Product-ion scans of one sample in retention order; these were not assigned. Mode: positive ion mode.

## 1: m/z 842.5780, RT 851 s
516.191[33] 521.450[10] 572.985[13] 574.623[13] 666.563[11] 728.138[12] 757.543[100] 783.885[43] 812.677[26] 823.840[22]

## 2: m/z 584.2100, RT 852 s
237.079[100] 238.080[32] 239.076[55] 311.098[5] 312.098[2] 313.096[6]

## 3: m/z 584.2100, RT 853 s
237.077[20] 238.074[8] 239.079[14] 313.099[2] 371.080[3] 373.176[5] 533.351[2] 535.084[100]

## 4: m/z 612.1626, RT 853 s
207.031[5] 223.064[71] 225.043[18] 267.000[5] 281.051[59] 285.010[8] 297.083[8] 299.062[43] 355.070[100] 553.361[4]

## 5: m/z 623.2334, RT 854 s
191.893[6] 207.024[10] 377.152[7] 415.183[8] 431.788[6] 433.156[7] 434.158[8] 455.198[59] 511.262[100] 567.324[28]

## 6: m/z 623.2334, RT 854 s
337.311[5] 510.278[6] 511.285[17] 563.330[4] 565.289[4] 566.396[10] 567.286[100] 604.537[7] 605.489[13] 606.467[5]

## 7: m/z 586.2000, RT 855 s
237.080[65] 238.080[41] 239.076[100] 240.077[23] 241.073[15] 311.099[2] 312.101[3] 313.096[8] 314.096[3] 315.094[4]

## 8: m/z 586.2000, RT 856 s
237.041[12] 238.034[8] 239.057[17] 240.023[5] 241.022[4] 313.066[2] 373.100[3] 375.077[4] 535.408[3] 537.023[100]

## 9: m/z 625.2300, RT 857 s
331.170[22] 387.214[100] 525.963[9] 540.120[15] 541.218[12] 568.307[17] 569.291[28] 607.363[26] 608.362[13] 616.381[37]

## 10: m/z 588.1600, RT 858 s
237.037[6] 238.055[4] 239.050[14] 240.094[9] 241.055[10] 242.130[4] 375.018[4] 537.213[5] 538.143[13] 539.161[100]

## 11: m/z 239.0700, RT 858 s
89.121[9] 133.060[22] 137.139[8] 151.170[9] 153.197[17] 175.217[7] 176.997[7] 193.223[18] 197.009[7] 221.181[100]

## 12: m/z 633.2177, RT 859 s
100.067[57] 121.899[53] 305.147[53] 306.850[100] 342.035[51] 344.725[53] 458.237[60] 460.451[55] 495.210[52] 553.986[62]

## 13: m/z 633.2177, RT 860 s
306.829[31] 475.044[37] 545.656[23] 569.343[18] 573.284[76] 574.157[25] 575.313[30] 597.440[24] 614.559[39] 615.422[100]

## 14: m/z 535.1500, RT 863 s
163.060[19] 221.084[12] 225.043[15] 237.079[100] 238.079[35] 239.076[58] 311.097[22] 312.100[12] 313.095[33] 371.160[13]

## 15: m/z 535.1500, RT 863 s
207.097[3] 237.073[100] 238.103[40] 239.069[70] 311.161[19] 312.156[11] 313.098[24] 516.431[4] 517.473[13] 526.716[7]

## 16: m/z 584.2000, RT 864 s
237.011[19] 238.002[9] 238.975[14] 310.956[2] 313.057[2] 373.007[4] 534.977[100]

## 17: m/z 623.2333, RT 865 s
199.064[15] 313.151[76] 337.215[30] 511.214[26] 533.492[27] 563.367[23] 567.184[100] 605.310[34] 606.337[15] 614.929[29]

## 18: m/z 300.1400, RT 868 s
98.861[9] 121.118[6] 159.053[6] 167.964[30] 222.023[7] 224.204[23] 227.091[10] 254.035[11] 282.234[48] 283.140[100]

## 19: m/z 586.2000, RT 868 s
237.079[58] 238.080[37] 239.076[100] 240.077[22] 241.073[14] 251.863[3] 313.096[7] 315.096[3] 381.973[3] 397.941[3]

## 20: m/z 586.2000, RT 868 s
237.009[7] 238.088[8] 239.088[17] 240.088[5] 241.091[4] 313.271[3] 535.290[3] 536.407[12] 537.104[100] 568.423[3]

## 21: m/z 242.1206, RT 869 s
116.017[14] 139.033[24] 168.976[18] 172.133[13] 182.074[100] 207.103[47] 212.091[13] 215.093[23] 224.159[97] 225.139[86]

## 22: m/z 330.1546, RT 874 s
145.146[7] 186.005[20] 207.059[100] 267.089[7] 268.315[17] 271.164[5] 272.146[11] 311.247[5] 312.197[18] 313.181[16]

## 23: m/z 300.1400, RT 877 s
111.082[22] 145.130[13] 168.147[13] 198.163[21] 227.106[25] 240.201[45] 254.172[20] 258.321[18] 282.138[100] 283.150[55]

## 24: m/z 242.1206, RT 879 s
168.977[24] 181.983[38] 183.153[8] 196.190[25] 197.166[16] 200.155[48] 214.255[9] 224.188[100] 225.144[38] 227.869[10]

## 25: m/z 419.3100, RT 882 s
95.086[2] 123.041[3] 138.993[4] 149.023[100] 153.054[3] 197.079[5] 211.092[3] 271.114[4] 380.082[4] 419.313[30]

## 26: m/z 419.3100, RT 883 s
71.055[6] 85.061[17] 127.001[48] 148.931[74] 273.806[5] 275.052[100] 293.141[32] 361.122[6] 363.113[10] 401.333[21]

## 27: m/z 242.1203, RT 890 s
123.116[11] 181.932[53] 184.086[12] 195.043[14] 196.189[18] 200.086[14] 206.171[17] 214.177[22] 224.089[100] 225.111[44]

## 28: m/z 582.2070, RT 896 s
237.079[100] 311.098[21]

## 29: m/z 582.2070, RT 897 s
237.012[40] 311.012[24] 371.078[6] 531.838[4] 533.067[100] 564.401[2] 565.339[3]

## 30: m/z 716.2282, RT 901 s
223.064[14] 237.079[69] 266.999[14] 281.051[26] 285.010[24] 299.062[19] 341.018[43] 355.070[100] 359.029[37] 429.089[18]

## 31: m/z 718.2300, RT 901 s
237.080[100] 281.051[29] 285.010[28] 341.017[39] 343.015[42] 355.070[93] 356.070[58] 357.068[94] 359.028[34] 361.026[35]

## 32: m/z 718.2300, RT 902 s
357.008[18] 373.018[20] 428.980[36] 430.036[36] 431.000[100] 445.029[19] 447.028[30] 668.250[18] 669.090[76] 683.057[52]

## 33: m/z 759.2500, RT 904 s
497.404[54] 504.116[47] 520.522[89] 623.181[48] 660.803[46] 699.538[64] 722.732[78] 723.715[77] 740.586[100] 742.049[81]

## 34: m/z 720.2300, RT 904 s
373.091[23] 430.971[100] 431.991[37] 433.030[61] 446.975[33] 465.242[35] 466.304[42] 670.555[38] 671.172[92] 685.016[73]

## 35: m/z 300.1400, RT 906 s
165.058[18] 240.206[15] 240.959[19] 242.149[18] 254.230[22] 258.007[28] 272.213[16] 282.263[56] 283.162[100] 284.095[41]

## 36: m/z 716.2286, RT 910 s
223.064[17] 237.080[65] 266.999[12] 281.051[26] 285.010[20] 299.062[18] 341.018[43] 355.070[100] 359.029[34] 429.089[17]

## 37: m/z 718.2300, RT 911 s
355.174[13] 357.044[16] 429.061[34] 430.080[32] 431.052[100] 445.233[17] 446.064[14] 447.061[26] 668.972[91] 683.058[52]

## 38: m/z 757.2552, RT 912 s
184.106[33] 552.472[33] 672.238[59] 697.632[27] 698.565[44] 725.399[32] 738.663[100] 739.639[81] 740.382[34] 748.382[28]

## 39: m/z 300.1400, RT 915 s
174.853[16] 181.933[9] 194.953[14] 212.180[16] 218.932[26] 253.092[13] 269.268[13] 272.134[24] 282.216[57] 283.306[100]

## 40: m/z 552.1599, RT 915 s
147.066[9] 149.045[32] 221.085[12] 281.051[100] 299.062[73] 341.018[15] 344.977[7] 359.029[12] 415.037[60] 503.108[17]

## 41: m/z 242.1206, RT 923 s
137.103[16] 154.026[10] 169.079[13] 182.073[85] 183.097[21] 196.108[19] 199.932[25] 206.108[15] 224.103[100] 225.132[20]

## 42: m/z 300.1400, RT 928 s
165.215[23] 168.102[11] 181.094[15] 224.253[20] 237.204[15] 243.191[16] 254.045[14] 258.186[35] 282.271[100] 283.204[94]

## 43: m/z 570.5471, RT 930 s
135.027[8] 149.021[7] 225.155[54] 254.269[25] 271.263[9] 272.298[100] 328.392[15] 478.373[8] 496.473[13] 553.406[14]

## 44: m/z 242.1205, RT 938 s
142.089[16] 156.058[12] 182.038[51] 185.145[8] 197.148[9] 200.006[25] 206.124[12] 214.040[11] 224.153[100] 225.158[55]

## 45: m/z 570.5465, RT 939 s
121.083[6] 134.975[11] 225.123[41] 254.212[22] 272.248[100] 328.278[13] 458.193[7] 496.425[12] 513.205[10] 514.257[45]

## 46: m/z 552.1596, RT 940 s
147.066[8] 149.045[28] 221.084[9] 237.079[8] 281.051[100] 299.062[70] 341.018[13] 359.029[9] 415.037[56] 503.108[18]

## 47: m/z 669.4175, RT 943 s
131.999[29] 186.966[27] 265.011[32] 285.709[31] 308.301[30] 376.151[33] 499.240[100] 555.305[53] 624.947[32] 631.424[27]

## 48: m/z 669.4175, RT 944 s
263.114[12] 371.202[9] 584.017[10] 609.328[11] 611.351[30] 633.188[10] 634.107[63] 651.462[28] 652.449[16] 669.426[100]

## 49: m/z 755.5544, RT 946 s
95.085[2] 125.000[3] 184.073[100] 185.077[12] 225.221[3] 272.297[4] 299.258[3] 346.333[3] 359.329[3] 570.548[57]

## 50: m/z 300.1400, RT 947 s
114.095[17] 132.112[24] 169.042[12] 240.004[18] 241.994[25] 254.154[30] 255.213[27] 256.173[11] 282.138[100] 283.212[83]

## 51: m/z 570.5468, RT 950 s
123.058[6] 134.986[8] 149.009[7] 225.076[50] 254.198[24] 271.217[6] 272.210[100] 328.231[15] 496.417[13] 553.299[8]

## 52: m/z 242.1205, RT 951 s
98.126[8] 110.090[8] 169.154[10] 182.154[54] 182.988[6] 196.223[7] 199.080[6] 200.091[13] 224.156[100] 225.206[29]

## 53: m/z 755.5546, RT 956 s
125.000[3] 184.073[100] 185.077[14] 272.297[3] 514.460[18] 570.548[29] 638.453[21] 697.524[5]

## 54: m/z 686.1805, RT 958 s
223.064[57] 225.043[19] 266.999[8] 281.051[55] 285.010[17] 299.062[39] 341.018[12] 355.070[100] 359.029[9] 429.089[18]

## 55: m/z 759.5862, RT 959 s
280.980[26] 570.068[22] 574.507[21] 697.573[21] 699.624[80] 700.416[100] 701.504[69] 740.700[26] 741.623[76] 742.512[46]

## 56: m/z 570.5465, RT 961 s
121.031[5] 123.023[4] 135.007[10] 137.013[6] 207.130[4] 225.180[46] 271.329[8] 272.289[100] 328.309[15] 496.578[15]

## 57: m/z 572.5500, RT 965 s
225.166[45] 226.128[36] 254.239[19] 255.208[21] 272.239[89] 273.230[100] 274.257[13] 328.277[11] 329.260[15] 497.476[20]

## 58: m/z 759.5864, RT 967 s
281.100[23] 504.053[21] 551.225[19] 570.532[15] 699.385[57] 700.458[40] 701.578[34] 707.905[15] 741.696[100] 742.609[16]

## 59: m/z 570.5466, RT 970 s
121.105[5] 123.095[7] 135.092[10] 137.072[6] 148.991[9] 225.147[47] 272.264[100] 328.365[15] 496.485[14] 553.436[8]

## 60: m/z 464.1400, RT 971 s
149.045[20] 308.977[5] 324.976[5] 341.019[20] 342.018[16] 343.015[100] 359.029[13] 360.031[9] 361.026[83] 431.087[34]

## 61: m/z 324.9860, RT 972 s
205.145[15] 237.180[21] 245.303[15] 251.171[16] 262.049[26] 265.160[18] 280.169[15] 289.251[25] 306.378[20] 307.268[100]

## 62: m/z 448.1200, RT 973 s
149.045[32] 150.044[11] 151.042[18] 327.984[9] 342.019[24] 343.016[43] 344.016[100] 360.029[17] 361.026[31] 362.027[74]

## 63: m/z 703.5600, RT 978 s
184.030[100] 185.006[27] 185.994[10] 684.578[5] 685.509[10]

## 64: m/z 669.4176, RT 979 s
537.450[3] 543.546[3] 544.547[8] 545.400[11] 569.331[5] 595.296[4] 611.307[100] 613.028[4] 651.634[13] 660.171[3]

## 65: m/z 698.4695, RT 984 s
514.525[3] 517.068[2] 518.351[9] 574.353[4] 611.337[100] 638.352[31] 639.333[48] 666.296[3] 680.551[8] 681.404[12]

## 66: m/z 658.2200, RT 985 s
163.061[6] 237.080[100] 238.080[30] 239.076[41] 311.098[5] 312.099[2] 313.096[4]

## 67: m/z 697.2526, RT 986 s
262.317[6] 516.604[17] 517.446[9] 534.502[7] 535.630[6] 573.742[4] 637.475[7] 638.525[100] 679.427[7] 680.346[11]

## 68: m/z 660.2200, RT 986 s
163.061[8] 165.057[4] 237.080[93] 238.080[51] 239.076[100] 240.077[22] 241.073[12] 311.099[3] 312.099[3] 313.095[8]

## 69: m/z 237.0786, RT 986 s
104.044[72] 159.107[14] 163.095[17] 177.086[29] 179.212[22] 191.181[14] 194.009[18] 207.265[16] 209.199[20] 219.049[100]

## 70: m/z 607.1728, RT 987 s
149.045[21] 163.061[100] 181.071[18] 207.032[6] 221.085[10] 225.043[19] 237.080[57] 281.051[30] 299.062[21] 311.098[24]

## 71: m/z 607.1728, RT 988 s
132.988[7] 149.026[6] 163.000[76] 181.028[7] 237.068[100] 281.047[6] 311.088[82] 355.080[5] 385.045[77] 429.051[4]

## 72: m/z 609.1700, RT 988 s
149.045[15] 163.061[100] 165.057[19] 181.071[19] 237.080[43] 239.076[19] 281.051[17] 283.049[15] 311.098[18] 313.096[14]

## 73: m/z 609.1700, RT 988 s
162.987[100] 237.009[100] 238.051[37] 239.055[51] 311.058[64] 312.135[31] 313.072[66] 385.131[42] 386.052[30] 387.048[72]

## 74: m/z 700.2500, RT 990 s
305.032[30] 355.137[44] 442.074[50] 576.601[100] 612.335[50] 640.545[86] 641.455[32] 651.156[38] 682.724[74] 683.473[45]

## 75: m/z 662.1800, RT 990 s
163.062[1] 237.079[5] 238.080[4] 239.076[11] 240.077[5] 241.073[3] 242.074[1] 315.094[1] 662.183[100]

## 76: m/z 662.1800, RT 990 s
237.075[3] 237.977[3] 238.993[8] 240.080[5] 611.172[2] 612.304[11] 613.097[100]

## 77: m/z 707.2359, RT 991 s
181.086[8] 184.073[100] 185.077[25] 186.078[15] 414.771[8] 523.512[11] 524.501[50] 574.721[8] 595.328[10] 648.494[57]

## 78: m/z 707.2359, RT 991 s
184.042[14] 524.717[5] 576.163[6] 577.315[8] 609.447[5] 647.427[10] 648.492[100] 651.325[22] 688.510[9] 689.528[8]

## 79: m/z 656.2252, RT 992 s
237.044[20] 311.077[3] 371.110[3] 385.141[2] 606.535[12] 607.152[100]

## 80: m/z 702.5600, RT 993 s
184.020[100] 185.002[15] 683.566[2] 684.526[13]

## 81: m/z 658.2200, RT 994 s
163.060[6] 237.079[100] 238.080[29] 239.076[41] 311.098[5] 312.098[2] 313.096[4]

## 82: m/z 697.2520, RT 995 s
443.496[13] 516.573[10] 599.649[8] 623.270[11] 638.417[100] 639.488[9] 670.332[8] 679.608[20] 680.583[15] 688.993[8]

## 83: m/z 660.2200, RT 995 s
163.060[8] 165.058[4] 237.079[93] 238.080[46] 239.076[100] 240.077[17] 241.073[11] 312.099[3] 313.096[7] 314.095[3]

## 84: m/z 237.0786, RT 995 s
139.048[3] 159.142[29] 167.132[5] 172.004[18] 175.088[4] 190.017[8] 201.188[24] 207.168[25] 219.019[100] 223.096[7]

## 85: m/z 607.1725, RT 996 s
149.045[19] 163.061[100] 181.071[19] 221.084[10] 225.043[16] 237.080[57] 281.051[29] 299.062[20] 311.098[26] 341.017[6]

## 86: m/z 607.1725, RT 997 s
133.027[7] 148.934[9] 162.962[91] 207.012[5] 237.008[100] 280.990[6] 311.029[79] 355.106[4] 385.014[75] 551.266[11]

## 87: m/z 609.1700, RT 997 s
149.045[18] 163.061[100] 165.057[18] 225.043[14] 237.079[41] 238.081[13] 239.075[17] 281.051[17] 283.049[13] 311.099[14]

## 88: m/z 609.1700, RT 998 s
162.991[100] 165.013[33] 237.030[82] 238.051[50] 239.126[38] 311.061[58] 313.090[46] 385.004[43] 386.098[35] 387.051[62]

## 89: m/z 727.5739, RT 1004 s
183.985[100] 709.473[15]

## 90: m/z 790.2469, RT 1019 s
149.045[17] 184.073[62] 223.064[16] 237.079[68] 281.051[37] 285.010[31] 299.062[25] 341.018[45] 355.070[100] 359.029[30]

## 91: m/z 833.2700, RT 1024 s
184.053[100] 280.990[39] 355.949[20] 472.387[19] 486.522[21] 489.057[21] 529.112[27] 710.808[26] 815.653[28] 816.626[94]

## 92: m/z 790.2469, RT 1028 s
149.045[19] 184.073[90] 223.064[17] 237.079[82] 281.051[40] 285.010[29] 299.061[29] 341.018[46] 355.070[100] 359.028[28]

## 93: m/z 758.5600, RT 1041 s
125.000[3] 184.073[100] 185.077[24] 186.078[10]

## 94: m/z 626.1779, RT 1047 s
149.045[5] 221.084[14] 237.080[20] 239.095[4] 281.051[12] 285.010[7] 299.062[8] 355.070[100] 400.984[6] 415.037[7]

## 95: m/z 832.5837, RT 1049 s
183.995[100] 184.918[2] 355.019[3] 745.464[26] 772.482[5] 773.518[13] 805.558[3] 814.708[5] 815.676[4] 832.586[4]

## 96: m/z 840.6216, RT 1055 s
502.449[7] 654.550[8] 655.682[16] 657.507[7] 753.542[7] 780.632[12] 781.591[27] 782.530[100] 804.724[13] 822.641[8]

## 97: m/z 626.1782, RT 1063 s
163.061[7] 221.084[17] 237.079[24] 281.051[14] 285.010[7] 299.062[10] 355.070[100] 371.065[6] 400.984[9] 415.037[9]

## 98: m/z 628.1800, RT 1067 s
163.061[8] 221.084[13] 237.080[24] 239.078[10] 281.051[10] 283.048[9] 355.070[60] 356.071[40] 357.068[100] 417.035[8]

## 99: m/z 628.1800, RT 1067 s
237.032[58] 238.032[21] 239.036[30] 341.253[54] 355.006[54] 356.044[37] 357.013[100] 579.053[64] 595.024[29] 611.005[36]

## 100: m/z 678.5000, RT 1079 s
535.471[11] 536.524[16] 537.443[100]

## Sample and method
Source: Homo sapiens
Instrument: LTQ Velos ETD
Material: blood plasma
Method: LC-MS/MS lipidomics, positive mode
Clinical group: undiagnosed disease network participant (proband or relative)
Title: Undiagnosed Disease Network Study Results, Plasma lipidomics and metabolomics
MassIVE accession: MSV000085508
